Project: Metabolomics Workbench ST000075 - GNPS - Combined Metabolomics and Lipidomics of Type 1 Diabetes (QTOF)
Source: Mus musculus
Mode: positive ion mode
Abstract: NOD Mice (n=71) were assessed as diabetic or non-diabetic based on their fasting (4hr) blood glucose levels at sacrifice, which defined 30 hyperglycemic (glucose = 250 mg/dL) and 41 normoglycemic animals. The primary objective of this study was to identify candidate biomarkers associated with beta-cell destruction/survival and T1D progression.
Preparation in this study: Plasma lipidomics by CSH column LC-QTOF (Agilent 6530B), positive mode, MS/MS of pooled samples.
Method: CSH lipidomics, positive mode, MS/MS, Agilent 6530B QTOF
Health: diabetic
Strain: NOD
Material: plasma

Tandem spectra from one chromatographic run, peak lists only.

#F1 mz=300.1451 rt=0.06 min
78.035 0.72
79.057 0.10
93.055 0.43
93.098 0.05
101.092 0.34
106.067 1.00
119.002 0.15
136.056 0.18
156.198 0.13
175.109 0.62
256.101 0.04
297.808 0.05
300.141 0.35

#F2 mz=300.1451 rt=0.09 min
41.025 0.58
41.061 0.04
93.060 0.07
106.066 1.00
118.992 0.50
119.029 0.09
183.031 0.19
237.737 0.04
252.099 0.37
252.155 0.08

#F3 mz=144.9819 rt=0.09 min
62.931 1.00
103.953 0.50
104.104 0.05

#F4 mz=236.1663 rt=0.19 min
56.048 1.00
89.941 0.09
116.059 0.77
116.089 0.10
172.014 0.15
185.049 0.14

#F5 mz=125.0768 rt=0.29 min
40.970 1.00
41.029 0.10
41.048 0.09
43.909 0.20
95.042 0.05

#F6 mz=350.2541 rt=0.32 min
59.031 0.43
87.064 1.00
87.114 0.09
93.070 0.59
107.067 0.59
107.138 0.10
115.943 0.06
127.117 0.06
251.207 0.04
320.302 0.05
320.827 0.05

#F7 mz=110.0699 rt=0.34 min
42.033 1.00
44.423 0.08
45.629 0.06
57.640 0.06
71.295 0.05
92.296 0.06
97.805 0.05
102.960 0.08

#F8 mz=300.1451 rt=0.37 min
69.068 0.07
93.054 0.07
106.065 1.00
106.094 0.10
124.031 0.16
134.127 0.05
236.090 0.18
282.123 0.12

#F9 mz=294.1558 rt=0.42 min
42.037 1.00
42.061 0.08
45.955 0.06
82.947 0.85
86.094 0.26
86.113 0.10
87.031 0.93
87.112 0.05
100.915 0.10
127.037 0.50
171.906 0.07
205.849 0.07
211.893 0.23
212.116 0.81
212.153 0.13
225.742 0.33
229.841 0.08
237.198 0.15
278.888 0.07
289.701 0.06

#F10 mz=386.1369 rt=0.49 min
58.028 0.18
67.049 0.05
69.035 0.12
73.053 0.06
80.947 0.05
87.031 0.88
97.025 0.18
112.038 0.23
125.017 0.97
128.058 0.05
138.990 0.12
144.062 0.05
153.068 0.20
161.069 1.00
161.167 0.05
170.051 0.08
179.056 0.25
195.103 0.15
206.072 0.05
207.063 0.31
213.063 0.07
247.962 0.11
350.110 0.05
351.192 0.05
368.123 0.04

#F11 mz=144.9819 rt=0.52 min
43.017 0.45
62.930 1.00
105.067 0.11

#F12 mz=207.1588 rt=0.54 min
45.032 0.14
73.067 1.00
107.062 0.22
116.960 0.07
130.063 0.67
152.145 0.35
160.925 0.07
